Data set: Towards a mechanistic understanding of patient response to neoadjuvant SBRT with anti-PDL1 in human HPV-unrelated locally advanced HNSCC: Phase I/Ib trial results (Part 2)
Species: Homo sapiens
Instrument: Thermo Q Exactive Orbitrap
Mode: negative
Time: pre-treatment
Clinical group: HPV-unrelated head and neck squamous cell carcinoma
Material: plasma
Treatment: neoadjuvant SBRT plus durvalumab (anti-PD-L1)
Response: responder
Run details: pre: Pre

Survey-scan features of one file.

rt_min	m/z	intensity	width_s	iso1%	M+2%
3.09	226.061	2.8e4	24	-	-
3.09	215.057	2.6e4	15	-	-
3.10	317.225	1.6e5	2	-	-
3.10	400.297	4.9e4	1	-	-
3.10	224.093	4.2e4	55	-	-
3.10	268.059	2.8e4	4	-	-
3.10	203.068	2.5e4	4	-	-
3.10	142.003	2.5e4	3	-	-
3.10	134.011	2.4e4	5	-	-
3.11	262.048	2.0e4	2	-	-
3.11	134.018	3.8e4	21	-	-
3.11	179.020	2.7e4	3	-	-
3.11	137.009	2.3e4	2	-	-
3.11	192.015	2.2e4	3	-	-
3.13	265.148	2.7e4	2	-	-
3.15	146.071	1.3e5	93	-	-
3.15	276.100	3.2e4	2	-	-
3.15	236.057	3.0e4	6	-	-
3.15	155.001	3.0e4	6	-	-
3.15	236.032	2.6e4	6	-	-
3.15	237.064	2.6e4	5	-	-
3.15	199.044	2.4e4	4	-	-
3.16	126.008	3.3e4	21	-	-
3.16	273.064	2.6e4	6	-	-
3.16	212.021	2.6e4	10	-	-
3.16	197.070	2.1e4	4	-	-
3.16	861.549	4.7e4	4	-	-
3.16	187.081	4.2e4	27	-	-
3.16	112.986	3.5e4	6	-	-
3.16	802.561	3.4e4	3	-	-
3.16	198.029	3.3e4	14	-	-
3.16	158.911	3.0e4	5	-	-
3.16	840.575	3.0e4	8	-	-
3.16	278.116	3.0e4	10	-	-
3.16	238.073	2.9e4	3	-	-
3.16	804.575	2.9e4	5	-	-
3.16	268.095	2.7e4	5	-	-
3.16	186.030	2.3e4	2	-	-
3.16	826.559	2.2e4	3	-	-
3.16	172.014	2.1e4	3	-	-
3.17	127.016	3.1e4	5	-	-
3.17	193.051	2.8e4	19	-	-
3.18	176.093	2.7e4	5	-	-
3.19	170.071	2.9e4	7	-	-
3.19	178.036	2.5e4	4	-	-
3.20	533.406	1.5e5	5	34	-
3.20	252.100	1.4e5	16	-	-
3.20	177.077	7.8e4	100	-	-
3.20	205.072	7.6e4	17	-	-
3.20	311.168	5.2e4	11	-	-
3.20	367.261	5.0e4	32	-	-
3.20	509.361	5.0e4	10	-	-
3.20	253.809	5.0e4	43	-	-
3.20	325.184	4.4e4	10	-	-
3.20	391.304	4.4e4	8	-	-
3.20	279.111	4.2e4	10	-	-
3.20	816.574	4.1e4	8	-	-
3.20	203.068	3.5e4	11	-	-
3.20	391.316	3.4e4	6	-	-
3.20	113.034	3.3e4	24	-	-
3.20	228.100	3.3e4	5	-	-
3.20	218.068	3.2e4	51	-	-
3.20	148.070	3.1e4	15	-	-
3.20	164.057	3.0e4	5	-	-
3.20	104.000	2.8e4	1	-	-
3.20	137.009	2.6e4	4	-	-
3.20	124.026	2.5e4	4	-	-
3.21	122.022	3.7e4	8	-	-
3.21	178.049	3.0e4	22	-	-
3.21	198.065	2.9e4	13	-	-
3.21	189.060	2.8e4	5	-	-
3.21	221.045	2.4e4	9	-	-
3.23	228.088	4.2e4	50	-	-
3.23	174.005	3.1e4	10	-	-
3.23	214.109	3.0e4	4	-	-
3.23	114.018	2.8e4	2	-	-
3.23	251.080	2.4e4	4	-	-
3.23	150.066	1.2e5	100	-	-
3.23	138.066	1.1e5	51	-	-
3.23	134.054	5.4e4	51	-	-
3.23	178.061	4.7e4	38	-	-
3.23	189.028	3.7e4	63	-	-
3.23	162.017	3.5e4	21	-	-
3.23	117.032	3.3e4	21	-	-
3.23	86.023	3.3e4	36	-	-
3.23	158.911	2.9e4	7	-	-
3.23	215.104	2.7e4	9	-	-
3.23	173.029	2.6e4	4	-	-
3.24	105.044	1.6e5	91	-	-
3.24	114.008	1.4e5	4	-	-
3.24	146.054	1.3e5	57	-	-
3.24	134.071	1.1e5	95	-	-
3.24	158.071	5.4e4	58	-	-
3.24	266.116	4.9e4	19	-	-
3.24	157.027	4.7e4	24	-	-
3.24	235.037	3.5e4	50	-	-
3.24	96.031	3.3e4	20	-	-
3.24	198.061	3.2e4	5	-	-
3.24	149.082	3.1e4	12	-	-
3.24	186.053	3.0e4	6	-	-
3.24	125.054	2.7e4	2	-	-
3.25	96.055	9.9e4	51	-	-
3.25	173.070	3.7e4	9	-	-
3.25	197.065	3.6e4	53	-	-
3.25	243.100	3.6e4	16	-	-
3.25	141.029	3.3e4	3	-	-
3.25	230.068	3.3e4	24	-	-
3.25	276.100	3.2e4	6	-	-
3.25	160.910	3.0e4	4	-	-
3.25	112.987	2.7e4	2	-	-
3.25	255.100	2.6e4	8	-	-
3.25	212.076	2.5e4	5	-	-
3.25	237.064	2.5e4	5	-	-
3.25	192.015	2.5e4	5	-	-
3.26	198.065	3.0e4	18	-	-
3.26	291.075	2.5e4	4	-	-
3.26	168.056	2.5e4	3	-	-
3.27	231.063	3.8e4	57	-	-
3.27	182.034	3.3e4	57	-	-
3.27	247.048	3.3e4	26	-	-
3.27	253.048	3.2e4	6	-	-
3.27	127.016	3.4e4	4	-	-
3.28	103.029	2.4e4	10	-	-
3.29	226.060	3.4e4	10	-	-
3.29	198.029	3.3e4	17	-	-
3.29	180.018	3.2e4	13	-	-
3.29	200.045	2.4e4	3	-	-
3.30	164.057	2.7e4	4	-	-
3.30	174.049	3.7e4	18	-	-
3.30	136.998	2.2e4	6	-	-
3.31	96.019	8.9e4	12	-	-
3.31	106.027	5.0e4	48	-	-
3.31	147.019	4.0e4	50	-	-
3.31	289.095	3.6e4	3	-	-
3.31	109.027	3.1e4	10	-	-
3.31	228.064	2.9e4	17	-	-
3.31	188.033	2.9e4	22	-	-
3.31	170.058	2.8e4	4	-	-
3.31	276.064	2.5e4	5	-	-
3.31	214.048	2.5e4	4	-	-
3.31	114.008	1.2e5	5	-	-
3.31	249.064	3.8e4	35	-	-
3.31	126.008	3.6e4	30	-	-
3.31	188.045	3.4e4	31	-	-
3.31	213.041	3.3e4	44	-	-
3.31	181.015	2.9e4	8	-	-
3.31	186.030	2.8e4	18	-	-
3.31	235.048	2.8e4	3	-	-
3.31	120.032	2.8e4	3	-	-
3.31	131.024	2.7e4	5	-	-
3.31	166.040	2.6e4	16	-	-
3.31	172.034	2.5e4	3	-	-
3.31	137.009	2.4e4	12	-	-
3.32	231.042	2.9e4	17	-	-
3.32	199.081	2.8e4	16	-	-
3.32	100.003	2.8e4	3	-	-
3.32	152.009	2.6e4	4	-	-
3.32	179.020	2.5e4	2	-	-
3.33	208.062	1.2e5	50	-	-
3.33	179.035	5.5e4	41	-	-
3.33	193.051	3.6e4	7	-	-
3.33	236.057	3.5e4	22	-	-
3.33	256.059	2.8e4	9	-	-
3.33	268.095	2.1e4	3	-	-
3.35	238.073	3.1e4	10	-	-
3.35	172.014	2.8e4	20	-	-
3.35	191.020	2.7e4	12	-	-
3.35	110.023	2.6e4	5	-	-
3.35	277.059	2.4e4	5	-	-
3.35	236.032	2.3e4	2	-	-
3.35	186.005	2.2e4	3	-	-
3.35	186.053	2.7e4	11	-	-
3.35	215.057	2.4e4	2	-	-
3.35	104.000	2.2e4	6	-	-
3.36	233.058	6.7e4	50	-	-
3.36	127.016	4.0e4	7	-	-
3.36	175.036	2.6e4	4	-	-
3.36	190.015	2.6e4	4	-	-
3.36	175.049	2.5e4	4	-	-
3.36	273.064	2.4e4	3	-	-
3.36	291.075	2.4e4	3	-	-
3.36	124.027	2.0e4	5	-	-
3.37	295.264	6.4e4	2	-	-
3.37	90.016	2.1e4	5	-	-
3.38	116.011	2.6e4	3	-	-
3.38	100.003	2.2e4	3	-	-
3.40	221.046	2.7e4	7	-	-
3.40	287.080	2.4e4	2	-	-
3.41	114.008	1.1e5	4	-	-
3.41	168.056	2.6e4	9	-	-
3.41	192.052	2.6e4	3	-	-
3.41	265.096	2.2e4	3	-	-
3.41	114.018	2.2e4	3	-	-
3.42	172.070	3.8e4	2	-	-
3.43	365.264	9.3e4	14	-	-
3.43	205.026	2.6e4	13	-	-
3.43	189.060	3.3e4	11	-	-
3.43	173.070	2.8e4	10	-	-
3.43	170.058	2.7e4	8	-	-
3.43	200.045	2.6e4	3	-	-
